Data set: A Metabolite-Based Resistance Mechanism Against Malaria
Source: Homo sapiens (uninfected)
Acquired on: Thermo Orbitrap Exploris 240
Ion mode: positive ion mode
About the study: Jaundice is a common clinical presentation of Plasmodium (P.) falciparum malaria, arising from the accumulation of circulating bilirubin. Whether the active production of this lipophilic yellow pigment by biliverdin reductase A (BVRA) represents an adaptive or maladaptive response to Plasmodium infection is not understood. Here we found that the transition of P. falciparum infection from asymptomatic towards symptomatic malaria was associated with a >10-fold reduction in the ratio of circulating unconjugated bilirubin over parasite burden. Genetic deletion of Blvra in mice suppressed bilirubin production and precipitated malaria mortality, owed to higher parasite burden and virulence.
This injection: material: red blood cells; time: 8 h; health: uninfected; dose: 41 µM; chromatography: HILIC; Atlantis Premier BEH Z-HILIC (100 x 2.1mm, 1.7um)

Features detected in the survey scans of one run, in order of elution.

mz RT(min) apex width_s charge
838.4976 14.21 8.4e4 4 -
847.2736 14.21 7.7e4 6 -
857.7691 14.21 6.6e4 6 -
857.2669 14.23 1.4e5 6 -
798.1053 14.23 1.4e5 13 -
844.7734 14.23 1.3e5 7 -
838.1076 14.23 1.3e5 6 -
846.6056 14.23 1.2e5 6 -
796.6300 14.23 1.2e5 9 -
796.0521 14.23 1.1e5 24 -
885.4645 14.23 1.0e5 11 -
802.4195 14.23 9.3e4 16 -
844.2180 14.23 9.1e4 22 -
898.8767 14.23 9.1e4 11 -
795.9986 14.23 8.3e4 16 -
797.7895 14.23 7.7e4 7 -
794.9983 14.23 7.4e4 17 -
887.0532 14.23 7.3e4 8 -
894.4069 14.23 7.3e4 6 -
279.0927 14.23 6.4e4 37 -
721.1438 14.24 2.1e5 6 -
843.8888 14.24 2.0e5 7 -
794.7879 14.24 1.5e5 5 -
802.2083 14.24 1.4e5 8 -
893.9350 14.24 1.1e5 17 -
798.3677 14.24 1.1e5 15 -
794.1558 14.24 1.1e5 22 -
799.8915 14.24 9.5e4 18 -
887.1124 14.24 8.5e4 7 -
841.8897 14.24 7.8e4 6 -
166.0859 14.24 6.9e4 300 -
893.2935 14.26 2.1e5 9 -
797.5805 14.26 1.5e5 9 -
842.8320 14.26 1.3e5 6 -
893.5277 14.26 1.1e5 6 -
847.0522 14.26 1.0e5 15 -
756.2494 14.26 7.1e4 7 -
896.2297 14.26 7.0e4 6 -
795.9448 14.27 1.3e5 4 -
805.6871 14.27 1.3e5 17 -
794.6292 14.27 1.1e5 10 -
837.2178 14.27 1.0e5 11 -
758.4508 14.27 8.5e4 11 -
798.9453 14.27 8.3e4 23 -
848.9393 14.27 7.3e4 6 -
849.3863 14.27 6.5e4 11 -
805.4225 14.27 6.1e4 10 -
849.3272 14.27 6.0e4 6 -
847.1086 14.29 9.7e4 10 -
885.5204 14.30 1.3e5 4 -
844.7181 14.30 1.3e5 16 -
890.1765 14.30 9.5e4 23 -
800.2064 14.30 7.0e4 6 -
890.2333 14.30 6.9e4 15 -
798.4204 14.32 1.3e5 20 -
799.9447 14.32 1.3e5 22 -
896.3485 14.32 1.2e5 12 -
887.4077 14.32 9.9e4 6 -
799.9963 14.32 8.3e4 7 -
858.2808 14.32 7.0e4 5 -
800.1018 14.33 1.4e5 13 -
721.0959 14.33 1.4e5 6 -
759.1499 14.33 1.0e5 15 -
798.5780 14.33 1.0e5 18 -
890.1157 14.33 9.4e4 16 -
779.6996 14.33 7.0e4 10 -
886.9970 14.33 6.4e4 11 -
890.3521 14.35 1.5e5 7 -
805.3648 14.35 1.3e5 10 -
795.4716 14.35 1.3e5 6 -
723.3350 14.35 1.2e5 14 -
838.6654 14.35 1.1e5 6 -
793.9444 14.35 1.1e5 11 -
794.0506 14.35 7.4e4 8 -
757.6519 14.36 1.6e5 6 -
798.2626 14.36 1.6e5 6 -
887.9970 14.36 1.4e5 11 -
723.1430 14.36 1.1e5 9 -
798.6311 14.36 1.1e5 14 -
798.5264 14.36 8.3e4 4 -
891.6462 14.38 1.3e5 20 -
798.0530 14.38 1.2e5 9 -
838.2737 14.38 1.1e5 11 3
837.3302 14.38 8.4e4 14 -
794.9992 14.38 7.9e4 11 -
890.0575 14.39 1.7e5 18 -
261.0364 14.39 1.2e5 13 -
758.3998 14.39 1.0e5 11 -
758.5011 14.39 8.9e4 7 -
794.4192 14.39 8.5e4 12 -
799.7877 14.39 7.6e4 8 -
721.3824 14.41 2.1e5 16 -
838.1647 14.41 1.9e5 6 -
839.2214 14.41 1.6e5 31 -
887.2297 14.41 1.5e5 6 -
892.4673 14.41 1.2e5 10 -
887.2902 14.41 1.1e5 33 -
843.0545 14.41 1.1e5 27 -
665.0991 14.41 8.6e4 7 -
755.0488 14.41 8.6e4 21 -
848.7734 14.43 1.3e5 6 -
887.4663 14.43 1.3e5 10 -
802.3661 14.43 1.2e5 12 -
887.1716 14.43 1.2e5 13 -
794.2073 14.43 1.0e5 6 -
838.1066 14.43 9.8e4 4 -
858.2259 14.43 9.5e4 20 -
886.1714 14.43 8.1e4 17 -
836.3848 14.43 7.0e4 8 -
462.1933 14.43 7.0e4 6 -
850.4471 14.44 1.5e5 22 -
797.7881 14.44 1.4e5 5 -
844.8299 14.44 1.3e5 18 -
796.5785 14.44 1.1e5 15 -
805.5815 14.44 1.0e5 11 -
723.1923 14.44 9.1e4 15 -
234.1443 14.44 8.4e4 5 -
801.9973 14.44 8.0e4 6 -
887.5285 14.44 7.7e4 7 -
844.9971 14.44 7.6e4 6 -
896.5846 14.46 2.1e5 5 -
757.0001 14.46 1.8e5 11 -
846.9970 14.46 1.2e5 24 -
891.4100 14.46 1.1e5 17 -
798.7351 14.46 1.0e5 6 -
885.5770 14.46 9.1e4 17 -
893.7589 14.46 8.3e4 9 -
801.4727 14.46 8.0e4 9 -
885.2940 14.46 7.2e4 11 -
888.8209 14.47 1.4e5 15 -
894.3481 14.47 9.0e4 25 -
800.4204 14.47 7.7e4 10 -
842.9994 14.47 7.3e4 5 -
843.1651 14.47 6.3e4 9 -
796.1576 14.49 2.1e5 10 -
797.9993 14.49 1.7e5 10 -
893.8177 14.49 1.3e5 13 -
755.1495 14.49 1.3e5 9 -
837.8290 14.49 9.4e4 10 -
892.8202 14.49 8.7e4 5 -
758.6009 14.49 8.7e4 11 -
793.2077 14.49 6.2e4 6 -
892.2927 14.50 1.5e5 13 -
793.3149 14.50 1.3e5 15 -
850.1128 14.50 1.1e5 22 -
802.1008 14.50 1.1e5 6 -
894.2319 14.50 1.1e5 9 -
889.2904 14.50 6.2e4 8 -
688.5010 14.52 1.7e5 16 -
892.7598 14.52 1.6e5 6 -
842.0543 14.52 1.4e5 27 -
894.4670 14.52 1.3e5 12 -
837.2186 14.52 1.2e5 6 -
797.7360 14.52 1.1e5 9 -
802.4174 14.52 1.1e5 8 -
837.1639 14.52 1.0e5 25 -
893.7027 14.52 9.7e4 15 -
838.4411 14.52 9.4e4 7 -
723.0958 14.52 7.8e4 6 -
839.7172 14.52 7.8e4 7 -
756.7495 14.52 7.7e4 10 -
757.0504 14.53 2.7e5 6 -
800.2604 14.53 1.2e5 27 -
802.5237 14.53 1.1e5 11 -
842.9430 14.53 1.0e5 11 -
846.5521 14.53 8.7e4 30 -
888.5886 14.53 7.1e4 5 -
894.2888 14.55 1.6e5 15 -
891.7046 14.55 1.3e5 30 -
798.8912 14.55 1.3e5 23 -
841.9434 14.55 1.1e5 23 -
837.1086 14.55 1.0e5 8 -
886.4092 14.55 1.0e5 12 -
758.5499 14.55 9.0e4 7 -
840.7760 14.55 7.9e4 5 -
838.7751 14.56 1.6e5 11 -
723.2392 14.56 1.5e5 16 -
887.2308 14.56 1.4e5 7 -
894.4078 14.56 1.4e5 6 -
892.3510 14.56 1.3e5 14 -
839.3878 14.56 1.2e5 9 -
805.5285 14.56 1.2e5 19 -
688.5472 14.56 1.1e5 16 -
849.0518 14.56 9.6e4 13 -
839.9976 14.56 9.5e4 4 -
893.5283 14.56 9.2e4 18 -
857.1665 14.56 7.0e4 7 -
759.1002 14.56 6.9e4 9 -
896.7608 14.58 1.9e5 15 -
799.8390 14.58 1.2e5 18 -
896.8783 14.58 1.1e5 35 -
795.4743 14.58 1.0e5 7 -
857.7677 14.58 8.8e4 13 -
837.2761 14.58 8.6e4 8 -
858.4489 14.58 8.1e4 16 -
839.8300 14.58 7.8e4 5 -
756.6477 14.58 6.9e4 6 -
799.9974 14.59 2.3e5 10 -
838.6083 14.59 1.3e5 14 -
795.3150 14.59 1.3e5 16 -
802.4713 14.59 1.1e5 15 -
795.5776 14.59 8.6e4 11 -
892.6432 14.59 7.7e4 11 -
845.8300 14.59 7.6e4 6 -
840.7212 14.61 2.1e5 10 -
794.2610 14.61 1.2e5 14 -
850.0543 14.61 1.2e5 6 -
758.6499 14.61 9.5e4 15 -
894.5267 14.61 9.0e4 12 -
799.5802 14.63 3.1e5 5 -
779.4260 14.63 1.6e5 4 -
837.8848 14.63 1.5e5 4 -
846.9963 14.63 1.4e5 7 -
721.5733 14.63 1.4e5 14 -
758.0007 14.63 1.2e5 16 -
890.2346 14.63 1.1e5 6 -
893.6436 14.63 1.1e5 16 -
800.6314 14.63 7.7e4 5 -
842.3322 14.64 2.9e5 13 -
797.8413 14.64 1.8e5 11 -
885.6862 14.64 1.5e5 28 -
723.3823 14.64 1.5e5 20 -
795.9987 14.64 1.4e5 29 -
721.5253 14.64 1.2e5 18 -
888.3506 14.64 1.1e5 7 -
723.4304 14.64 1.1e5 8 -
840.0531 14.64 1.1e5 14 -
799.7356 14.64 9.1e4 11 -
795.6835 14.64 8.6e4 14 -
844.7180 14.66 1.6e5 10 -
838.2747 14.66 1.3e5 7 -
888.8795 14.66 1.1e5 16 -
885.4078 14.66 1.0e5 13 3
896.3471 14.66 9.8e4 8 -
889.2325 14.66 8.4e4 5 -
793.7844 14.66 8.0e4 12 -
891.5284 14.67 2.0e5 15 -
885.4648 14.67 1.6e5 14 1
896.2882 14.67 1.4e5 12 -
723.3357 14.67 1.3e5 11 -
800.2076 14.67 1.3e5 17 -
794.5785 14.67 1.2e5 8 -
251.1848 14.67 8.7e4 326 -
842.9970 14.67 8.5e4 6 -
756.4995 14.69 1.6e5 17 -
893.5864 14.69 1.5e5 37 -
887.3498 14.69 1.5e5 10 -
895.5823 14.69 1.2e5 8 -
762.2984 14.69 9.4e4 6 -
887.5817 14.69 9.1e4 6 -
897.0528 14.69 9.1e4 6 -
839.4413 14.70 1.6e5 36 -
794.1020 14.70 1.5e5 24 -
802.3131 14.70 1.2e5 39 -
794.5249 14.70 1.2e5 6 -
800.3677 14.70 7.6e4 9 -
796.4207 14.72 2.9e5 10 -
885.6323 14.72 2.2e5 8 -
796.4736 14.72 1.9e5 14 -
892.2333 14.72 1.9e5 16 -
857.6679 14.72 1.2e5 19 -
837.7727 14.72 1.1e5 6 -
795.9445 14.72 9.6e4 9 -
892.0567 14.73 2.0e5 29 -
891.3523 14.73 1.2e5 29 -
845.7736 14.73 9.7e4 9 -
688.5925 14.73 8.7e4 7 -
842.6659 14.75 2.4e5 8 -
846.6073 14.75 2.0e5 14 -
889.5269 14.75 1.4e5 16 -
779.5170 14.75 1.2e5 38 -
756.5483 14.75 1.1e5 17 -
796.2626 14.76 2.6e5 21 -
797.7890 14.76 2.4e5 8 -
844.1081 14.76 2.3e5 11 -
759.7022 14.76 1.5e5 20 -
794.4181 14.76 1.3e5 15 -
800.3145 14.76 1.3e5 14 -
837.8286 14.76 9.1e4 6 -
892.7033 14.76 8.2e4 17 -
837.3876 14.78 1.8e5 9 -
756.5986 14.78 1.8e5 7 -
805.5817 14.78 1.8e5 10 -
843.2210 14.78 1.6e5 8 -
845.9409 14.78 1.6e5 9 -
896.4675 14.78 1.5e5 15 -
840.1082 14.78 1.4e5 22 -
449.0762 14.78 1.1e5 6 -
431.1013 14.79 6.4e5 7 1
796.3140 14.79 3.0e5 9 -
891.4675 14.79 2.1e5 8 -
896.8189 14.79 2.0e5 4 -
798.5261 14.79 1.8e5 17 -
893.7578 14.79 1.5e5 11 -
756.4492 14.79 1.5e5 9 -
850.5022 14.79 1.4e5 22 -
882.4082 14.79 1.4e5 9 -
755.0985 14.79 1.3e5 13 -
896.3489 14.79 1.1e5 5 -
885.7980 14.79 1.1e5 12 -
453.0833 14.79 1.1e5 6 -
839.8327 14.79 1.0e5 9 -
882.4656 14.79 9.5e4 11 -
888.6459 14.79 9.5e4 7 -
886.1132 14.79 7.6e4 12 -
98.9744 14.79 6.7e4 16 -
759.4008 14.81 4.2e5 6 -
843.9449 14.81 2.8e5 6 -
841.8889 14.81 2.8e5 6 -
894.0545 14.81 2.0e5 9 -
892.5280 14.81 1.7e5 9 -
799.6844 14.81 1.6e5 22 -
886.3470 14.81 1.3e5 18 -
848.4414 14.81 8.4e4 9 -
845.3860 14.81 7.4e4 17 -
893.8763 14.82 1.8e5 39 -
887.4658 14.82 1.6e5 8 1
779.4259 14.82 1.4e5 16 -
894.4655 14.82 1.3e5 29 -
805.4196 14.82 1.3e5 6 -
793.8937 14.82 1.3e5 7 -
894.3480 14.82 1.1e5 16 -
896.9360 14.82 1.1e5 13 -
885.5781 14.82 1.1e5 13 -
723.2392 14.84 2.3e5 10 -
796.5245 14.84 1.9e5 18 -
837.9411 14.84 1.7e5 27 -
794.1556 14.84 1.5e5 7 -
796.5796 14.84 1.5e5 17 -
889.0565 14.84 1.3e5 10 -
887.5860 14.84 1.3e5 6 -
837.6634 14.84 9.7e4 6 -
858.5587 14.84 8.0e4 7 -
779.3343 14.84 7.7e4 7 -
887.9367 14.86 2.2e5 10 -
721.5257 14.86 2.2e5 19 -
850.1688 14.86 2.1e5 6 -
887.2294 14.86 2.0e5 11 -
892.8204 14.86 1.5e5 24 -
837.3292 14.86 1.5e5 8 -
758.4993 14.86 1.5e5 9 -
721.0493 14.86 1.3e5 14 -
844.8293 14.86 1.3e5 12 -
795.3669 14.86 1.0e5 8 -
98.9678 14.86 9.2e4 17 -
847.8860 14.86 8.8e4 8 -
848.2731 14.86 8.6e4 10 -
796.7362 14.87 2.3e5 15 -
798.9458 14.87 1.7e5 7 -
839.5540 14.87 1.4e5 43 -
887.5249 14.87 1.3e5 36 -
889.1753 14.87 1.2e5 9 -
802.4704 14.87 1.2e5 16 -
888.7041 14.87 1.2e5 15 -
151.0962 14.87 1.0e5 203 -
794.9979 14.87 1.0e5 17 -
723.3349 14.89 1.9e5 14 -
887.9978 14.89 1.6e5 13 -
805.7927 14.89 1.3e5 30 -
799.7358 14.89 1.0e5 14 -
886.7647 14.89 8.9e4 7 -
723.3829 14.90 2.0e5 31 -
842.7218 14.90 2.0e5 10 -
838.6083 14.90 1.7e5 11 -
796.6304 14.90 1.5e5 8 -
794.2617 14.90 1.0e5 9 -
793.2611 14.90 9.2e4 7 -
838.0516 14.92 2.5e5 6 -
800.1024 14.92 2.1e5 16 -
802.5222 14.92 2.1e5 7 -
845.7180 14.92 9.1e4 24 -
98.9809 14.92 6.2e4 6 -
74.0599 14.93 1.8e5 327 -
891.6463 14.93 1.6e5 20 -
846.6630 14.93 1.6e5 32 -
796.6841 14.93 1.5e5 10 -
844.9415 14.93 1.4e5 29 -
889.4102 14.93 1.4e5 8 -
840.8318 14.93 1.2e5 25 -
882.5203 14.93 7.7e4 8 -
759.4514 14.95 4.0e5 17 -
800.1549 14.95 3.4e5 6 -
797.8414 14.95 1.6e5 14 -
885.3502 14.95 1.4e5 6 3
842.9440 14.95 1.2e5 15 3
892.5279 14.95 1.2e5 16 -
758.2502 14.95 1.1e5 10 -
760.0975 14.95 7.8e4 6 -
114.0659 14.96 3.8e5 344 -
723.2874 14.96 2.3e5 28 -
798.0521 14.96 1.9e5 28 -
793.9976 14.96 1.5e5 19 -
850.1105 14.96 1.4e5 16 -
893.6463 14.96 1.0e5 5 -
893.7601 14.96 9.7e4 6 -
898.3498 14.96 8.8e4 9 -
838.4411 14.96 8.0e4 6 -
858.1681 14.96 6.6e4 6 -
844.7181 14.98 2.1e5 20 -
893.8187 14.98 1.7e5 24 -
